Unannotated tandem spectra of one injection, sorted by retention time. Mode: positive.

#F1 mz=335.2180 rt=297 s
120.0639 = 10.6
176.9900 = 5.6
201.1222 = 6.9
220.0670 = 5.9
237.1484 = 1.9
292.0408 = 6.3
313.1973 = 3.8
330.0676 = 3.7
333.2372 = 6.1
335.2180 = 100.0

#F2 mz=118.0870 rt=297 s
118.0508 = 13.7
118.0611 = 13.4
118.0889 = 100.0
118.1678 = 3.1

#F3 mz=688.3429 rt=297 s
183.1512 = 26.9
211.1438 = 46.4
250.0608 = 20.3
268.0728 = 29.8
326.2071 = 100.0
327.2094 = 16.9
335.1500 = 46.8
336.1551 = 11.9
363.1438 = 50.2
460.2011 = 21.5
461.2072 = 10.9
573.2800 = 36.9
574.2764 = 16.6
688.3440 = 41.5

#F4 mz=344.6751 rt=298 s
116.0707 = 76.7
186.0920 = 12.6
223.1576 = 16.7
229.1635 = 15.1
230.1180 = 21.4
230.1592 = 16.4
231.1135 = 25.1
234.0149 = 14.5
268.0743 = 15.7
293.1079 = 12.0
335.0032 = 12.0
335.1488 = 100.0
336.1235 = 12.9
342.1428 = 20.4

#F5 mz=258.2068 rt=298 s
86.0991 = 30.9
87.0985 = 11.8
88.1143 = 6.5
132.1020 = 100.0
133.1087 = 5.6
195.1352 = 6.9
197.1272 = 5.6
212.2004 = 17.2
213.2139 = 5.8
226.1684 = 6.7
240.1999 = 14.0
241.1435 = 5.3
241.2191 = 7.3
258.2104 = 52.8

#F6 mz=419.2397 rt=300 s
116.0766 = 82.6
130.1005 = 60.9
211.1413 = 87.0
224.0880 = 78.3
226.0670 = 50.7
230.1148 = 87.0
233.0771 = 60.9
242.1008 = 44.9
262.9946 = 82.6
293.1812 = 79.7
331.2156 = 76.8
337.2265 = 59.4
362.8613 = 44.9
375.1411 = 100.0

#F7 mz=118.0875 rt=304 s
118.0690 = 20.9
118.0900 = 100.0

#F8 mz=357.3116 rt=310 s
87.0979 = 5.4
112.0821 = 4.4
130.0849 = 10.0
189.0104 = 5.6
224.1231 = 4.9
254.1455 = 4.3
282.0953 = 5.3
294.2197 = 4.8
294.2800 = 9.0
310.0870 = 17.2
310.1850 = 6.0
311.2919 = 4.4
355.2754 = 4.4
357.3117 = 100.0

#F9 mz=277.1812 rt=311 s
81.9950 = 2.9
130.0421 = 7.8
155.0872 = 15.9
191.0920 = 12.6
197.1103 = 18.5
233.0405 = 10.2
277.1771 = 100.0

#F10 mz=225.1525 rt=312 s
125.0507 = 100.0
181.0889 = 86.4
181.1360 = 100.0
183.0266 = 84.1
211.1116 = 79.6

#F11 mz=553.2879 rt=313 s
119.0860 = 100.0
135.0897 = 21.8
136.0666 = 17.5
139.0446 = 20.9
139.0899 = 69.0
142.9508 = 22.1
177.0782 = 16.3
230.1214 = 15.6
231.1185 = 21.2
265.0343 = 19.3
415.1593 = 20.6
415.2045 = 43.9
416.2315 = 16.0
501.2913 = 17.8

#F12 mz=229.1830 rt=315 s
109.1001 = 68.8
136.9244 = 20.7
147.1162 = 20.3
151.1486 = 25.4
155.0982 = 23.2
175.1479 = 75.3
176.1444 = 18.5
183.1706 = 50.3
192.1810 = 24.3
193.1582 = 100.0
211.1178 = 34.8
211.1703 = 79.0
211.2128 = 22.5
212.1067 = 19.6

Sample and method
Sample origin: Staphylococcus haemolyticus
Instrument: maXis
This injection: setting: healthy human skin isolate; material: bacterial culture supernatant extract; medium: Tryptic Soy Broth; extract: methanol
Dataset: Staphylococcus healthy skin isolates
